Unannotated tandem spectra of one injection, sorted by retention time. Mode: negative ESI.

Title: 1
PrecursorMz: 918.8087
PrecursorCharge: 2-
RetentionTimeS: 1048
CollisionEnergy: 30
mzs: [306.9187,238.9316,374.9066,173.4851,112.9853,442.8940,248.9606,102.9567,316.9483,384.9349,1423.7985,1038.3984,477.7092,180.9724,1298.7744,77.8988,407.5936,461.7472]
intensities: [100,99,65,57,44,33,25,24,22,20,17,15,15,14,14,14,13,12]

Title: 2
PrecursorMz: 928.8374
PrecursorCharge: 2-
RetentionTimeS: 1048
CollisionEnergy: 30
mzs: [248.9606,316.9477,173.4902,384.9371,452.9241,112.9855,180.9729,173.4812,406.9720,970.7571,520.9119,1555.2668,252.2339,997.9727,122.4633,149.1324,124.4423,87.2396]
intensities: [100,72,54,40,27,27,19,17,13,11,10,9,9,9,9,9,9,9]

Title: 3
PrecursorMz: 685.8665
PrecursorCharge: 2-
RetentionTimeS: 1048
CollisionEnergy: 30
mzs: [112.9855,173.4905,248.9607,306.9193,238.9314,316.9484,102.9566,442.8929,374.9080,180.9733,384.9354,1126.6628,596.0684,383.5973,89.2276,149.5007,148.0049,125.6925]
intensities: [100,82,75,55,50,38,28,27,19,15,14,13,12,12,11,11,11,10]

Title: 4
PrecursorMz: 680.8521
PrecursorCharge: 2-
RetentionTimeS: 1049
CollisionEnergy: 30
mzs: [112.9855,306.9197,173.4851,238.9315,102.9565,248.9604,364.8779,1075.3353,615.4902,340.9155,180.9727,100.5750,527.3269,316.1173,531.4988,390.1206,182.8867,153.5747]
intensities: [100,74,66,60,55,51,43,25,24,22,22,22,22,21,21,21,20,20]

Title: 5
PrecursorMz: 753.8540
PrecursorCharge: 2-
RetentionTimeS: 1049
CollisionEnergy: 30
mzs: [112.9856,148.8297,248.9610,148.8389,374.9058,316.9476,173.4919,148.8464,238.9314,306.9190,148.8214,102.9565,442.8947,173.4825,180.9725,148.8555,148.8132,148.8638]
intensities: [100,77,63,58,56,51,48,45,43,43,36,35,35,35,32,27,27,27]

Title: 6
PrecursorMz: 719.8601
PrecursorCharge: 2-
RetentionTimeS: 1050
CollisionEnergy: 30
mzs: [112.9855,173.4915,248.9604,316.9487,306.9196,173.4819,238.9316,180.9730,374.9072,126.9047,442.8943,585.4264,384.9376,102.9567,1026.2574,406.1180,114.4489,406.0906]
intensities: [100,88,60,51,45,42,35,31,29,22,17,17,17,15,15,15,15,14]

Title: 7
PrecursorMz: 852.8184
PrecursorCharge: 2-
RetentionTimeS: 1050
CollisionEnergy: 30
mzs: [173.4845,308.9164,240.9288,248.9615,376.9052,173.4936,316.9481,112.9856,444.8936,306.9190,916.4943,729.2017,1321.9348,625.7689,860.4905,225.6361,600.5695,423.6028]
intensities: [100,88,67,44,37,33,30,26,23,21,18,17,16,15,15,15,14,14]

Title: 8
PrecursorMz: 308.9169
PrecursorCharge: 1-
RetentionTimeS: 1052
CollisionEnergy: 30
mzs: [104.9538,112.9855,102.9564,293.2068]
intensities: [100,10,4,2]

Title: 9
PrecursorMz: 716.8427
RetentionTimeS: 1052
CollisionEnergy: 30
mzs: [240.9288,104.9539,112.9855,308.9163,248.9609,180.9728,172.9408,238.9319,102.9566,316.9482,306.9182,335.2480,446.8061,406.1189,172.0429,79.1025]
intensities: [100,57,35,34,23,21,20,16,13,11,10,5,5,5,5,5]

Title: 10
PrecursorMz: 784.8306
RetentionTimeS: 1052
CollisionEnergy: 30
mzs: [240.9285,308.9162,112.9855,248.9608,104.9540,172.9414,238.9320,102.9568,376.9038,504.2735,721.2684,206.7800,137.8969,432.3820,268.1782,396.9461,457.7873,212.9528]
intensities: [100,64,46,40,28,19,19,18,13,12,9,9,8,8,8,8,8,8]

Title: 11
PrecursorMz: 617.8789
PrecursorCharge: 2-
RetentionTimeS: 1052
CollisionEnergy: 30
mzs: [112.9855,248.9606,238.9317,306.9191,173.4839,316.9480,102.9566,180.9733,173.4932,374.9082,384.9372,955.5115,512.3330,170.9446,770.8870,870.5354,409.1347,144.9148]
intensities: [100,76,62,48,44,40,35,33,21,19,10,9,8,8,8,8,8,8]

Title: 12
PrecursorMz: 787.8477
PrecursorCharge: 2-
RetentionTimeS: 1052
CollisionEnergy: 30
mzs: [148.8326,248.9607,112.9854,148.8235,306.9196,148.8415,180.9725,148.8495,148.8159,173.4911,173.4831,238.9316,374.9054,316.9478,148.8078,102.9567,1240.0397,694.7866]
intensities: [100,97,95,47,47,44,43,37,37,37,36,35,33,31,30,27,23,23]

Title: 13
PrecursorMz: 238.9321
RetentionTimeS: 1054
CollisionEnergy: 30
mzs: [102.9567,164.8950,195.1392,163.8870,126.9049,112.9853,162.1021,110.9407]
intensities: [100,18,9,6,5,4,4,3]

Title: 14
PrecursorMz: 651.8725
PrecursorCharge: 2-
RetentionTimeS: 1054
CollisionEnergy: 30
mzs: [112.9855,248.9604,306.9195,238.9322,316.9480,180.9731,374.9070,102.9566,173.4837,173.4923,510.8828,170.9442,442.8952,1256.7605,479.8524,674.8748,340.4798,384.9353]
intensities: [100,85,59,46,44,42,31,22,14,13,11,10,10,9,9,9,9,9]

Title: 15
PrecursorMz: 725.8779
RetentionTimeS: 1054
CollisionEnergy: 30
mzs: [112.9855,248.9609,180.9732,249.9639,316.9487,317.9525,407.7452,181.9768,149.8145,366.1441,201.0951,278.7206]
intensities: [100,71,36,30,20,12,8,7,6,6,6,6]

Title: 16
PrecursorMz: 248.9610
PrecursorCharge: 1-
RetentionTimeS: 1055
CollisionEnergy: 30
mzs: [112.9855]
intensities: [100]

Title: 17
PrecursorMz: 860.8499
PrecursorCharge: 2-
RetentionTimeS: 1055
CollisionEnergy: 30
mzs: [248.9606,316.9479,384.9356,112.9856,180.9731,173.4832,173.4927,452.9224,163.0431,467.5093,237.3175,265.6813,1292.5850,374.9075,960.9713,213.6074,658.0247,78.0102]
intensities: [100,95,38,26,19,16,16,10,4,4,3,3,3,3,3,3,3,3]

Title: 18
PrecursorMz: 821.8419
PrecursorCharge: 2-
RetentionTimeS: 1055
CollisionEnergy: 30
mzs: [173.4887,112.9855,248.9606,316.9485,306.9207,238.9322,180.9731,102.9567,112.3084,157.5641,374.9071,1294.0371,1174.2791,1342.6304,81.7103,897.5392,290.4874,517.4637]
intensities: [100,63,35,21,16,13,13,13,12,11,11,11,11,10,10,10,10,9]

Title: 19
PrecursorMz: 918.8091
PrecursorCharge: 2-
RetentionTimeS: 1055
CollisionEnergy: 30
mzs: [306.9190,238.9317,374.9068,173.4835,248.9604,112.9853,173.4929,316.9486,442.8947,102.9566,510.8820,1526.2986,384.9349,818.9332,452.9227,98.4891,527.3359,1673.7247]
intensities: [100,71,57,42,38,31,30,29,19,19,13,12,11,11,11,10,10,10]

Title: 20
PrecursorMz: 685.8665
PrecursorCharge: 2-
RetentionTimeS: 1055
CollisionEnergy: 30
mzs: [112.9855,248.9610,306.9191,173.4876,316.9476,238.9317,374.9067,102.9566,180.9731,442.8945,384.9367,188.1860,87.9762,155.3551,477.0851,815.7820,278.1269,293.8270]
intensities: [100,88,59,54,46,42,33,24,24,22,13,9,9,9,8,8,8,8]

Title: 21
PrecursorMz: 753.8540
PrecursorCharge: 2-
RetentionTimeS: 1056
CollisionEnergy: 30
mzs: [112.9855,173.4844,248.9605,316.9479,306.9197,374.9070,238.9317,384.9362,173.4935,442.8939,180.9731,102.9565,510.8786,1499.7643,163.1848,553.3553,1091.1825,879.9693]
intensities: [100,73,61,58,46,40,36,31,23,19,15,15,14,14,13,13,13,13]

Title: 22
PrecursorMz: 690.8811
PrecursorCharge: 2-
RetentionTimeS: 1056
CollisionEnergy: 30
mzs: [248.9606,112.9855,316.9478,180.9728,173.4849,384.9349,452.9233,855.3016,914.9042,406.8522,406.8834,256.3512,406.8121,102.9567,683.1576,535.5809,658.7209,480.2264]
intensities: [100,93,65,34,32,26,11,7,7,6,6,6,6,6,6,6,6,5]

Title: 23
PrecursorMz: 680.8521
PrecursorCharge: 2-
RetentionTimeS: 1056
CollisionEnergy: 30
mzs: [173.4855,112.9855,238.9314,248.9608,306.9194,102.9566,374.9078,173.4946,180.9731,391.1314,364.8794,485.5360,298.7078,251.3352,482.8056,191.4901,257.0238,304.9823]
intensities: [100,79,59,54,48,40,32,30,27,17,16,15,15,14,14,13,13,13]

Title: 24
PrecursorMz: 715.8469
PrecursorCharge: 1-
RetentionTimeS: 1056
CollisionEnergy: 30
mzs: [112.9855,238.9316,306.9197,148.8323,102.9566,148.8410,248.9604,180.9730,239.9352,148.8232,148.8146,148.8492,240.9290,170.9438,148.8579,148.8073,104.9538,148.8819]
intensities: [100,98,69,68,59,46,43,37,37,37,29,25,24,23,20,17,16,16]

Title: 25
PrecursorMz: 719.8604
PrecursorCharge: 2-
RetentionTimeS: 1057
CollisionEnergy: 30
mzs: [112.9854,173.4899,248.9606,238.9315,306.9193,316.9478,374.9063,180.9729,102.9566,384.9355,126.9048,405.5251,710.8262,129.2993,896.9430,273.6003,1347.6385,80.2025]
intensities: [100,85,81,61,46,43,34,29,24,22,10,10,10,9,9,9,9,8]

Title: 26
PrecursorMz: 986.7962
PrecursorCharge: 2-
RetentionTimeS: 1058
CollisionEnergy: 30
mzs: [173.4895,306.9193,374.9070,112.9851,238.9318,442.8944,248.9604,1426.4475,406.4507,1093.4438,895.1240,596.6976,316.9473,1113.5292,102.9565,115.5131,164.7562,180.9732]
intensities: [100,47,35,31,28,27,27,15,15,14,14,14,13,13,12,12,12,12]

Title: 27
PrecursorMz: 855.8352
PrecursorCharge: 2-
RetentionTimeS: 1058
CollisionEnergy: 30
mzs: [112.9855,248.9605,316.9485,173.4850,306.9189,173.4928,409.6356,1696.4637,384.9359,1098.1333,180.9730,211.8705,625.6624,872.8590,306.1292,222.2143,506.3791,696.3846]
intensities: [100,55,41,40,33,26,24,22,21,21,20,19,18,17,16,16,16,15]

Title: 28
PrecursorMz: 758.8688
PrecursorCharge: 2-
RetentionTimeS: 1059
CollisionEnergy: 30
mzs: [248.9606,112.9855,316.9479,173.4869,180.9726,384.9360,452.9225,406.8625,838.2006,1166.4218,228.8006,297.1399,370.4009,776.3353,138.7750,622.2242,350.9706,511.1859]
intensities: [100,77,57,46,31,26,14,7,7,7,7,7,7,7,6,6,6,6]

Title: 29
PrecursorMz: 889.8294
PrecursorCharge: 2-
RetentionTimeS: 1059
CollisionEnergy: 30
mzs: [173.4873,112.9853,248.9607,316.9476,180.9731,306.9180,1687.3408,312.6389,145.9227,1047.8463,84.9975,578.2357,406.4438,434.3538,133.7974,995.7406,597.4520,224.2178]
intensities: [100,43,38,27,18,17,13,13,12,12,12,11,11,11,11,11,10,10]

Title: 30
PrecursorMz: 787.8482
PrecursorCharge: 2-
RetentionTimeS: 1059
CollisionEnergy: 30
mzs: [112.9856,248.9599,173.4834,316.9481,173.4929,306.9189,238.9315,374.9071,180.9730,384.9352,510.8807,1544.1644,578.8690,1398.7324,1240.7703,808.0234,406.6205,225.9129]
intensities: [100,78,55,46,41,36,32,26,22,22,17,14,14,13,13,12,12,12]

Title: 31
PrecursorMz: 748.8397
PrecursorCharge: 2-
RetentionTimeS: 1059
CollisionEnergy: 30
mzs: [173.4853,112.9855,102.9569,248.9612,238.9328,173.4945,306.9195,316.9482,364.8799,554.0234,861.0577,384.9397,510.3940,204.1951,687.4345,307.0539,410.5916,99.8166]
intensities: [100,79,39,36,30,30,27,19,18,18,17,17,16,15,15,15,14,14]

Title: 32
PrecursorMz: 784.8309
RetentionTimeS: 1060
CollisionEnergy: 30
mzs: [240.9287,308.9159,104.9538,112.9857,248.9605,180.9729,172.9413,102.9566,238.9306,306.9198,527.1524,303.6953,475.3039,286.8895,193.8074]
intensities: [100,50,49,37,31,18,15,12,10,10,9,8,8,7,7]

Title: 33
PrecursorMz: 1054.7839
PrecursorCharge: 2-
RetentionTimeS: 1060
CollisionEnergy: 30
mzs: [148.8340,306.9194,148.8429,173.4909,148.8246,374.9073,148.8517,148.8157,173.4831,112.9853,248.9608,1576.7092,881.3289,148.8596,1130.5457,1789.1172,1233.1029,384.9346]
intensities: [100,68,60,56,55,46,42,40,40,38,36,30,29,29,28,26,26,26]

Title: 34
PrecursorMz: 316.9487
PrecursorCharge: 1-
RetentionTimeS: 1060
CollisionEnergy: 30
mzs: [112.9852]
intensities: [100]

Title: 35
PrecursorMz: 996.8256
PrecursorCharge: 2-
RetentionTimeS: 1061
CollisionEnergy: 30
mzs: [316.9480,248.9605,173.4880,384.9359,112.9853,452.9231,1775.9728,180.9729,655.4656,406.8843,973.8942,130.6407,163.7813,327.0399,620.3693,180.2409,130.9376,209.3362]
intensities: [100,86,70,62,38,31,12,11,10,10,9,9,9,9,9,9,8,8]

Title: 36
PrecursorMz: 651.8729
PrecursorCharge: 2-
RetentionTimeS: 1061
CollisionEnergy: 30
mzs: [112.9855,248.9604,238.9317,306.9190,316.9478,374.9073,180.9734,102.9569,384.9351,173.4846,442.8940,170.9440,408.5773,510.8807,848.2056,1274.7640,318.8664,166.4057]
intensities: [100,81,54,54,42,35,28,28,21,21,19,13,10,10,7,7,7,6]

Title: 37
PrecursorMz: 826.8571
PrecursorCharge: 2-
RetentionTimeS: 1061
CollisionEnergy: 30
mzs: [112.9855,248.9603,316.9482,279.2328,173.4918,384.9352,180.9729,173.4827,766.5435,520.9116,452.9229,1228.2733,653.0876,1095.6283,404.6781,235.2261,115.3429,215.8688]
intensities: [100,95,88,69,50,42,28,27,23,22,21,13,12,12,11,11,11,10]

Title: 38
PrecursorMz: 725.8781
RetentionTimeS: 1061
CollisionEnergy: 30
mzs: [248.9605,112.9855,180.9730,249.9641,316.9477,317.9516,113.9886,181.9763,688.7323,251.3036,75.8984,403.4511,379.3496,183.8194,437.1155,113.9316]
intensities: [100,99,41,35,28,17,14,7,5,5,5,4,4,4,4,4]

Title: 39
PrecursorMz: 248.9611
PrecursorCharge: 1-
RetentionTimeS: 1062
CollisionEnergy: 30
mzs: [112.9854]
intensities: [100]

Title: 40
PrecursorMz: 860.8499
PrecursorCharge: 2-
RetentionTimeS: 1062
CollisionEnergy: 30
mzs: [248.9606,316.9479,384.9355,112.9855,173.4889,180.9731,452.9229,520.9102,405.8392,743.8477,701.2270,816.5923,555.2262,1079.8148,248.9384,1419.2875,139.0569]
intensities: [100,91,36,32,21,20,14,6,3,2,2,2,2,2,2,2,2]

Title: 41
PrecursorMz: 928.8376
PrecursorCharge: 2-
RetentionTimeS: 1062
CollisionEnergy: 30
mzs: [316.9479,248.9605,384.9350,112.9855,452.9237,173.4862,180.9731,520.9119,238.4023,125.0927,1361.7426,1514.4006,839.0045,1558.0575,181.5206,217.8482,147.4402,1265.6221]
intensities: [100,95,44,39,23,22,16,11,5,5,5,5,4,4,4,4,4,4]

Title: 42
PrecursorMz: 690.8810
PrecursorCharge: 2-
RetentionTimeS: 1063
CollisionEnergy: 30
mzs: [248.9606,112.9855,316.9478,173.4874,180.9731,384.9351,452.9231,520.9088,440.8902,279.0252,405.9011,806.3452,1111.7877,1177.9556,588.9003,573.8201,432.5309,92.5540]
intensities: [100,72,62,28,28,27,14,4,4,3,3,3,3,3,3,3,3,2]

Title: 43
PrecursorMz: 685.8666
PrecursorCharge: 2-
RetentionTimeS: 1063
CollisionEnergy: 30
mzs: [112.9855,248.9609,238.9319,316.9483,306.9190,173.4911,180.9731,102.9566,374.9069,442.8941,384.9357,173.4816,510.8830,1256.8884,122.8172,332.1515,195.0163,429.3096]
intensities: [100,76,50,44,44,41,32,17,17,16,13,12,9,6,6,6,6,6]

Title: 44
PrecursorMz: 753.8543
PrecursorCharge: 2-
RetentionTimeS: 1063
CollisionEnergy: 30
mzs: [112.9855,248.9608,316.9482,173.4907,238.9318,306.9189,374.9069,180.9724,442.8954,102.9563,384.9353,510.8860,407.0541,164.9246,170.9443,456.9185,686.1812,879.1752]
intensities: [100,73,57,53,40,37,27,20,20,18,18,18,14,11,11,11,10,10]

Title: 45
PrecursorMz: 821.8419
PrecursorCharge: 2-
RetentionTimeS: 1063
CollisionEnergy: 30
mzs: [173.4892,248.9606,112.9856,316.9481,180.9727,306.9194,374.9076,238.9316,964.2036,306.4018,406.8259,85.0419,442.8948,733.0890,384.9346,406.7657,138.6578,319.7561]
intensities: [100,90,84,45,40,35,30,26,18,15,15,15,15,14,14,13,13,13]

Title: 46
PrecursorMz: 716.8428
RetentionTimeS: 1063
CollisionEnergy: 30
mzs: [240.9285,104.9538,112.9855,248.9611,308.9162,180.9727,172.9414,102.9566,238.9319,306.9195,316.9492,84.9970,308.1005,267.9393,644.2810,197.9090]
intensities: [100,73,65,46,40,28,20,19,14,11,10,9,9,8,8,8]

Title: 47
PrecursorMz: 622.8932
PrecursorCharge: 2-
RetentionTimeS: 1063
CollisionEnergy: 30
mzs: [112.9855,248.9606,316.9482,180.9731,384.9359,148.8375,148.8283,452.9230,148.8200,148.8449,173.4847,520.9094,148.8116,148.8539,173.4918,148.8040,148.8614,973.1113]
intensities: [100,99,55,35,15,9,8,6,5,5,4,4,4,3,3,3,3,3]

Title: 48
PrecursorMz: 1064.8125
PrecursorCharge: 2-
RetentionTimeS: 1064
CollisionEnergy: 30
mzs: [173.4886,316.9481,384.9360,248.9604,112.9857,452.9232,520.9107,1906.9393,446.5088,282.8851,79.9679,217.5713,637.7856,373.7106,345.8565,202.9265,192.8602,122.2202]
intensities: [100,80,59,57,54,30,23,16,14,13,13,13,12,12,12,12,12,11]

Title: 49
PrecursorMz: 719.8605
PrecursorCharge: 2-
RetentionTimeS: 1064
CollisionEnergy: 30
mzs: [112.9855,248.9605,173.4858,316.9482,238.9315,306.9195,180.9729,374.9077,384.9362,102.9565,442.8934,452.9238,510.8781,170.9442,604.8275,121.4913,355.2987,984.1869]
intensities: [100,64,58,46,46,40,31,28,19,18,17,10,9,8,8,7,7,7]

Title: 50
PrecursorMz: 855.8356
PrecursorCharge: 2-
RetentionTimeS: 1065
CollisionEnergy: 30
mzs: [112.9855,248.9608,173.4856,180.9725,316.9473,306.9192,442.8936,384.9355,238.9321,102.9569,1654.7345,1415.9009,374.9078,252.0224,1350.7513,80.6497,301.9945,768.7418]
intensities: [100,84,36,34,30,28,27,22,19,18,18,17,16,15,15,14,14,14]

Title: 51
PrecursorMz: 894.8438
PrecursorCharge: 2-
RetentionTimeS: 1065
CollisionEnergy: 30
mzs: [112.9856,248.9606,173.4886,316.9476,384.9363,180.9728,452.9230,1515.6245,408.2082,1616.8976,520.9078,1217.4442,831.3985,79.6107,131.8732,465.1626,1268.0699,983.4228]
intensities: [100,91,54,51,38,30,22,12,12,12,11,11,11,10,10,10,10,10]

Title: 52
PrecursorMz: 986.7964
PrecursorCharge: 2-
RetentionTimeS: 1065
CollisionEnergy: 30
mzs: [173.4875,306.9187,374.9066,248.9607,112.9854,316.9477,442.8957,238.9315,1427.0583,238.5436,1351.8447,1015.9969,406.1320,1952.3202,488.1603,733.8137,659.1663,323.6680]
intensities: [100,30,26,24,23,21,17,13,11,10,10,10,10,10,10,9,9,9]

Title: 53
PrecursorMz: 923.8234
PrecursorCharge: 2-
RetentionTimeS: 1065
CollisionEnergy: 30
mzs: [112.9855,173.4912,248.9603,316.9479,306.9187,180.9725,173.4821,1251.6115,510.8830,495.7706,1532.4355,515.7554,1185.4567,328.3761,98.9608,406.6625,283.8256,102.9571]
intensities: [100,78,52,41,32,28,23,19,19,18,17,17,16,16,16,16,16,16]

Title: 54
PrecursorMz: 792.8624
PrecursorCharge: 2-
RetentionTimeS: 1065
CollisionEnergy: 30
mzs: [248.9606,316.9480,112.9855,384.9354,180.9731,452.9228,173.4910,520.9102]
intensities: [100,71,38,26,21,7,4,2]

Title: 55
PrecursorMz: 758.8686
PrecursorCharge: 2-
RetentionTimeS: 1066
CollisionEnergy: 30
mzs: [248.9605,112.9855,316.9481,384.9355,180.9729,452.9238,173.4918,520.9105,173.4826,1332.2571,1006.3879,1093.6815,157.4703,142.2103,284.1245,131.7279,316.5494,549.6087]
intensities: [100,95,81,45,31,18,15,13,9,5,5,5,4,4,4,4,4,4]

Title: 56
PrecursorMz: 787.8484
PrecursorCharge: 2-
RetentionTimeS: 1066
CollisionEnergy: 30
mzs: [173.4870,112.9856,248.9607,306.9190,316.9480,384.9354,180.9728,238.9313,374.9063,442.8941,102.9563,510.8786,540.9827,188.8855,1026.2074,363.2732,1086.6169,456.1039]
intensities: [100,98,81,49,47,35,29,26,21,21,14,13,12,12,11,10,10,10]

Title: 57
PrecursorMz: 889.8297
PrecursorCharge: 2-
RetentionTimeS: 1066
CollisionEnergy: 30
mzs: [173.4904,112.9855,248.9606,180.9730,316.9479,173.4814,306.9191,384.9362,1152.2700,125.6053,101.3154,377.6024,217.9262,1210.8413,574.4867,823.6810,122.8865,85.1904]
intensities: [100,61,39,20,19,18,15,13,11,10,10,9,9,9,9,9,9,8]

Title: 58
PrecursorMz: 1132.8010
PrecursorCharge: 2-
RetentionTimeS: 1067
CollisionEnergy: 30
mzs: [173.4843,248.9602,112.9852,316.9478,384.9341,173.4934,452.9236,520.9135,492.7815,134.4971,427.6059,338.5270,407.2164,185.2821,245.0952,234.6088,251.2585,151.5439]
intensities: [100,69,68,53,36,33,30,23,22,20,19,19,19,18,18,18,18,17]

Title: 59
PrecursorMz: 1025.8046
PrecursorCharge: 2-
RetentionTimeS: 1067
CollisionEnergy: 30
mzs: [173.4914,112.9854,173.4820,248.9607,1999.2241,102.9569,360.9300,316.9483,180.9732,849.8864,649.9493,96.4698,238.9319,121.8793,330.9236,815.6705,98.4529,406.6414]
intensities: [100,56,48,38,26,20,19,18,18,18,17,17,17,16,16,16,16,16]

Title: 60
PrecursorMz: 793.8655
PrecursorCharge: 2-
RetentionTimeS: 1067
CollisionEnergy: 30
mzs: [248.9606,112.9855,316.9482,173.4896,249.9642,180.9731,384.9365,317.9512,385.9386,452.9231,520.9133,406.0505,1561.7913,76.3220,1147.9904,714.5722,105.5467,117.4024]
intensities: [100,60,58,50,32,27,26,20,12,8,8,7,6,6,6,5,5,5]

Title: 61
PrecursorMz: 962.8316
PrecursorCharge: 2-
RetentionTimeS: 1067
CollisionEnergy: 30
mzs: [112.9855,248.9606,148.8343,384.9352,316.9479,173.4863,148.8433,180.9725,148.8247,148.8517,148.8163,452.9226,1741.2375,148.8067,1242.1509,827.1499,1830.9541,1482.0691]
intensities: [100,63,49,36,34,32,29,29,27,20,19,18,14,13,13,12,12,12]

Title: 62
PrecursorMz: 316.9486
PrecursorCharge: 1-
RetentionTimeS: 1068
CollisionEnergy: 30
mzs: [112.9851]
intensities: [100]

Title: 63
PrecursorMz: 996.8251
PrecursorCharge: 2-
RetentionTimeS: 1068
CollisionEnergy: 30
mzs: [316.9478,248.9605,384.9352,112.9855,173.4879,452.9224,180.9728,520.9063,406.9026,719.6772,372.1930,1152.8312,434.1816,196.8247,726.6503,1005.8848,470.7273,200.1635]
intensities: [100,98,67,64,50,35,21,15,8,8,7,7,7,7,7,6,6,6]

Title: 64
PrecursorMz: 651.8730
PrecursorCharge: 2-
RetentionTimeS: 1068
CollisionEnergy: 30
mzs: [112.9855,248.9606,238.9316,306.9192,180.9731,173.4842,316.9474,102.9566,374.9068,173.4939,384.9348,442.8930,170.9444,660.3381,694.6400,386.9020,91.2438,746.4347]
intensities: [100,77,59,50,37,35,32,26,24,17,13,12,9,7,7,6,6,6]

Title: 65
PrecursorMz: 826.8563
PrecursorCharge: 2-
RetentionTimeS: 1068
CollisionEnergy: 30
mzs: [248.9605,112.9855,316.9477,384.9352,279.2332,173.4882,180.9729,452.9236,520.9126,408.1934,588.8971,365.3646,423.9785,397.9953,97.3879,110.3881,138.9516,599.0944]
intensities: [100,81,56,35,27,26,24,23,11,7,6,5,5,5,5,5,5,5]

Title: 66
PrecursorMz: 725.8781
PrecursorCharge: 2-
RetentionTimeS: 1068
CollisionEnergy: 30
mzs: [248.9606,112.9855,316.9478,249.9641,317.9510,180.9727,384.9354,173.4878,385.9393,113.9887,181.9763,453.9267,804.4077,452.9239,363.1741,710.3818,230.9691,159.2617]
intensities: [100,70,56,40,28,27,12,12,8,8,7,6,4,4,4,3,3,3]

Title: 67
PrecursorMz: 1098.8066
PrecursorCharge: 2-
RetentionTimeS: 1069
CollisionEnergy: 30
mzs: [173.4890,112.9854,248.9604,1929.8850,384.9369,316.9475,95.9683,405.8890,124.9150,770.6307,231.4133,651.4490,145.4300,121.5997,87.3485,126.1182,80.7214]
intensities: [100,41,29,12,11,10,9,9,9,9,9,8,8,8,8,8,8]

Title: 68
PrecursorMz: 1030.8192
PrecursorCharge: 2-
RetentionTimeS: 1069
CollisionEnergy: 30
mzs: [112.9856,248.9600,148.8349,148.8253,316.9479,148.8444,148.8169,173.4918,148.8534,180.9725,384.9357,323.8502,112.2930,148.8615,717.7885,148.0714,513.5120,297.4404]
intensities: [100,69,63,42,41,34,31,31,28,20,19,19,18,18,16,16,15,15]

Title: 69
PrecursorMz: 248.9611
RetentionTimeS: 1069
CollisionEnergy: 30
mzs: [112.9854]
intensities: [100]

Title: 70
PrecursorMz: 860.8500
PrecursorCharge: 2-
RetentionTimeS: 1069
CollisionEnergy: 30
mzs: [248.9606,316.9479,384.9356,112.9855,180.9731,452.9226,173.4884,520.9108]
intensities: [100,94,41,37,20,16,16,5]

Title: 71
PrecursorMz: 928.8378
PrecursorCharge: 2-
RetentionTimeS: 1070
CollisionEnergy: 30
mzs: [248.9605,316.9478,384.9351,112.9855,452.9229,180.9731,173.4835,520.9110,173.4929,316.9687,1050.5958,488.2413,693.5080,124.8846,215.6770,306.0533,103.1624,75.5475]
intensities: [100,93,54,44,24,17,13,11,10,4,3,3,3,3,3,3,3,3]

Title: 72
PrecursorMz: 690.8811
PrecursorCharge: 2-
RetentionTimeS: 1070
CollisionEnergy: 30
mzs: [248.9605,112.9855,316.9479,180.9731,384.9355,452.9219,173.4835,173.4930,520.9112,316.9688,798.4789,712.5052,1119.2300,96.9434,271.6193,654.1421,510.3908,85.6160]
intensities: [100,88,60,30,28,15,9,6,6,3,2,2,2,2,2,2,2,2]

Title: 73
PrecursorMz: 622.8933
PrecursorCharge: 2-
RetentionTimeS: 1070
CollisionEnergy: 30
mzs: [248.9606,112.9855,316.9480,180.9731,384.9356,173.4884,452.9219,520.9084]
intensities: [100,95,57,36,22,10,5,2]

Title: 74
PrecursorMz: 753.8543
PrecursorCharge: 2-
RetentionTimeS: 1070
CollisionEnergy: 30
mzs: [112.9856,248.9609,173.4852,316.9471,306.9193,180.9727,238.9315,374.9066,442.8950,102.9566,173.4944,510.8823,345.2516,454.1105,103.8997,474.1395,384.9353,1006.4841]
intensities: [100,83,79,50,48,38,37,28,22,17,17,16,12,12,12,11,11,10]

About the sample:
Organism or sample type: Helicoverpa armigera
Acquired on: Thermo Fusion Tribrid Orbitrap
Method: negative mode
Material: whole larvae
Treatment: artificial diet (control)
Time: mid response (12-24 h)
Medium: artificial diet
Sample: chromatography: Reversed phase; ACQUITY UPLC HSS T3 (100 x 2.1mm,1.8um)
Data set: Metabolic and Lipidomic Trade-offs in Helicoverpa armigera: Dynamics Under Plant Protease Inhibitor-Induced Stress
